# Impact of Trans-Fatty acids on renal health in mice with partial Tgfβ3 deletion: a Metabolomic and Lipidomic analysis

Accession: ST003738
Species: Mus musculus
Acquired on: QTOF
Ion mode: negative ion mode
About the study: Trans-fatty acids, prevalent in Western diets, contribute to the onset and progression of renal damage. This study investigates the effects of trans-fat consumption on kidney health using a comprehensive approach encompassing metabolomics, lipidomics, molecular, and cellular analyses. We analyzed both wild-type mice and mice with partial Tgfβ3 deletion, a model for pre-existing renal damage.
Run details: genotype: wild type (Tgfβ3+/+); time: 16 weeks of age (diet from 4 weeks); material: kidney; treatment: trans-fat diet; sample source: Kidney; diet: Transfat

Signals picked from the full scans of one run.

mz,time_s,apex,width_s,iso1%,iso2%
846.548,860,2.5e4,28,47,15
779.566,862,2.7e5,21,22,4
740.524,864,1.1e5,22,41,11
914.533,864,4.8e3,30,-,-
778.563,865,5.9e5,24,-,-
718.539,865,1.0e4,25,42,12
768.540,867,5.7e3,34,35,-
900.498,869,9.7e3,25,-,-
909.446,869,8.7e3,25,-,-
764.527,871,8.6e5,23,48,11
910.451,872,1.1e4,25,45,27
832.512,873,4.9e4,24,46,13
901.500,873,5.0e3,26,38,-
784.511,876,6.3e3,45,-,-
808.514,877,7.5e4,24,46,13
828.577,878,1.6e5,29,46,12
747.519,881,1.8e5,17,33,-
762.565,881,2.0e4,29,41,-
896.562,881,8.1e3,32,-,-
830.507,881,4.2e3,29,53,-
852.578,882,2.3e5,29,46,-
746.514,882,1.4e5,13,-,-
920.562,882,1.1e4,28,53,-
814.501,882,7.2e3,13,-,-
815.504,882,6.9e3,15,-,-
909.550,883,4.9e4,14,53,16
223.028,883,3.8e4,391,-,-
869.554,883,1.4e4,24,62,-
752.523,884,8.8e3,13,47,18
861.550,886,3.2e4,17,49,14
810.560,890,1.4e4,28,50,-
722.515,892,1.9e5,16,42,-
886.556,893,3.0e5,21,25,-
791.503,893,4.6e3,15,-,-
836.584,895,4.0e5,28,47,-
716.523,895,2.3e4,19,43,-
830.947,895,4.3e3,221,-,-
888.557,896,1.6e4,23,23,6
953.536,896,1.3e4,25,52,19
885.553,897,5.6e5,22,-,-
904.568,898,1.8e4,32,51,-
698.513,899,1.4e4,29,43,22
804.578,902,3.9e5,29,43,10
872.563,903,1.9e4,31,46,15
801.612,903,8.2e3,23,56,17
807.586,904,8.3e3,29,-,-
760.514,904,7.2e3,29,46,-
881.605,906,5.8e3,24,-,-
225.026,908,5.2e3,360,-,-
812.581,911,6.7e4,24,47,13
788.581,912,2.9e4,31,-,-
610.541,914,8.2e3,13,39,-
840.516,916,1.9e4,21,55,17
789.585,916,1.3e4,33,-,-
917.451,916,4.3e3,20,-,-
772.531,917,3.2e5,21,47,12
860.580,917,2.0e4,21,58,-
908.504,917,5.9e3,23,-,-
918.457,918,5.2e3,22,50,-
775.540,920,7.9e3,25,-,-
724.528,922,2.0e4,20,-,-
165.041,923,4.7e3,246,-,-
239.060,924,1.2e4,335,25,-
91.022,924,6.4e3,309,11,-
790.540,925,1.0e5,13,47,-
930.582,925,6.0e3,14,54,20
862.597,926,9.3e4,15,50,-
816.516,926,1.4e4,18,49,-
858.525,926,8.5e3,17,44,-
725.531,926,8.3e3,20,32,12
894.460,926,4.4e3,16,45,-
748.530,927,2.1e5,19,42,12
786.529,927,2.3e4,44,43,-
878.592,928,5.6e4,13,50,-
810.531,929,1.9e5,42,43,11
832.510,929,1.1e4,54,46,-
742.540,930,9.3e4,14,41,11
766.542,936,1.1e6,18,47,10
834.527,936,6.3e4,27,46,-
887.565,936,4.8e4,24,47,14
911.461,936,1.0e4,25,-,-
866.464,936,4.9e3,14,65,25
912.466,939,1.2e4,26,43,-
224.029,941,8.0e3,343,-,-
765.584,942,1.2e4,43,-,-
808.605,944,1.0e4,61,48,-
902.513,945,1.0e4,30,50,-
830.593,946,1.4e5,43,45,13
854.593,947,2.0e5,31,46,-
764.581,947,2.6e4,45,-,-
761.576,948,4.5e3,11,56,26
922.578,950,1.1e4,34,54,-
898.578,953,8.9e3,48,-,-
860.590,956,1.4e4,20,53,-
911.564,956,1.1e4,21,61,-
636.557,956,5.9e3,14,44,15
700.529,957,4.4e4,20,43,-
899.580,957,5.1e3,45,41,-
838.597,962,1.0e5,26,51,-
906.583,962,7.5e3,29,55,-
702.540,963,7.7e3,25,34,-
816.655,965,7.1e3,13,46,19
862.657,965,6.8e3,11,52,-
136.984,965,4.9e3,124,-,-
871.572,971,4.6e3,23,-,-
803.628,972,3.4e4,19,50,15
886.606,973,1.0e4,32,-,-
790.598,976,1.1e5,36,44,-
806.591,977,3.7e4,27,48,-
858.592,977,8.8e3,41,-,-
774.546,982,2.3e5,14,45,-
792.557,983,4.5e4,14,49,17
842.532,983,1.9e4,15,49,-
910.518,983,5.7e3,16,49,-
860.542,983,4.7e3,16,59,-
856.606,985,3.7e4,33,44,-
99.926,986,1.1e4,1280,-,-
780.559,987,5.0e3,19,53,34
662.573,991,6.3e3,14,49,17
813.547,991,5.5e3,48,-,-
846.666,991,4.9e3,12,56,24
878.604,992,8.6e4,16,47,-
726.544,992,3.2e4,25,44,-
818.531,993,1.9e4,16,51,-
896.473,993,4.2e3,16,48,38
750.546,994,2.4e5,15,42,10
886.524,994,6.0e3,16,-,-
880.607,995,3.8e4,24,46,-
744.554,996,2.4e4,17,43,13
728.555,997,5.6e3,31,-,-
840.610,999,1.3e4,58,49,15
837.551,999,9.4e3,38,-,-
753.558,1006,6.1e3,29,25,-
794.569,1010,1.7e4,19,49,15
779.489,1010,4.9e3,21,-,-
798.413,1010,4.3e3,25,-,-
865.615,1012,1.4e4,41,-,-
638.573,1015,9.8e3,12,40,10
832.608,1016,1.0e5,34,45,-
830.648,1016,3.7e4,29,28,-
900.594,1016,8.0e3,40,-,-
866.622,1017,5.0e3,108,-,-
829.645,1019,6.9e4,30,-,-
897.631,1019,6.9e3,32,52,20
901.596,1019,4.3e3,40,-,-
864.612,1020,2.8e4,41,-,-
788.545,1022,3.7e4,50,45,-
816.611,1023,5.5e3,55,-,-
180.974,1026,5.1e3,313,-,-
904.617,1027,9.8e3,25,-,-
849.669,1029,7.5e3,25,54,16
162.983,1029,5.9e3,298,-,-
770.569,1029,4.4e3,25,48,-
206.973,1031,8.4e3,215,-,-
905.621,1031,5.5e3,25,54,26
817.638,1032,5.6e3,34,54,21
1016.724,1033,1.4e4,13,64,21
828.656,1034,8.2e3,12,-,-
882.618,1034,6.2e3,83,52,-
755.489,1036,6.0e3,18,46,13
774.413,1037,5.9e3,17,47,46
776.560,1039,4.1e4,17,48,-
923.646,1040,4.9e3,41,-,-
844.547,1040,4.5e3,17,49,-
856.663,1042,2.4e4,39,-,-
892.619,1046,4.5e4,16,50,17
664.589,1052,5.8e4,12,44,11
855.660,1052,4.6e4,40,-,-
681.578,1052,5.7e3,13,47,-
654.560,1052,5.3e3,12,42,38
875.685,1052,5.1e3,30,-,-
763.505,1053,1.3e4,12,50,15
753.477,1053,6.2e3,12,44,-
732.576,1053,4.3e3,13,43,-
728.560,1057,1.3e4,19,50,-
858.623,1057,8.1e3,35,52,20
684.614,1059,5.1e3,11,42,-
888.624,1063,2.9e4,14,52,22
778.574,1064,1.6e4,15,46,-
790.401,1064,5.1e3,12,41,67
781.504,1065,7.2e3,21,55,18
800.429,1065,6.5e3,23,49,48
792.610,1066,5.6e3,47,50,-
789.532,1068,9.0e3,25,58,45
844.666,1068,4.7e3,34,38,-
690.605,1069,4.1e4,22,44,11
814.400,1069,4.9e3,20,-,-
834.458,1070,9.5e3,14,52,18
779.501,1070,8.0e3,18,53,-
810.455,1070,6.6e3,20,45,28
854.671,1070,5.7e3,15,-,-
824.429,1071,9.7e3,16,47,45
843.659,1071,8.7e3,32,-,-
820.478,1071,4.4e3,15,50,19
805.505,1072,9.3e3,15,52,15
967.633,1077,4.4e3,25,61,-
899.646,1080,1.3e4,27,55,19
831.661,1081,1.4e5,24,46,-
833.665,1084,1.6e4,26,24,-
1018.740,1084,5.1e3,14,64,27
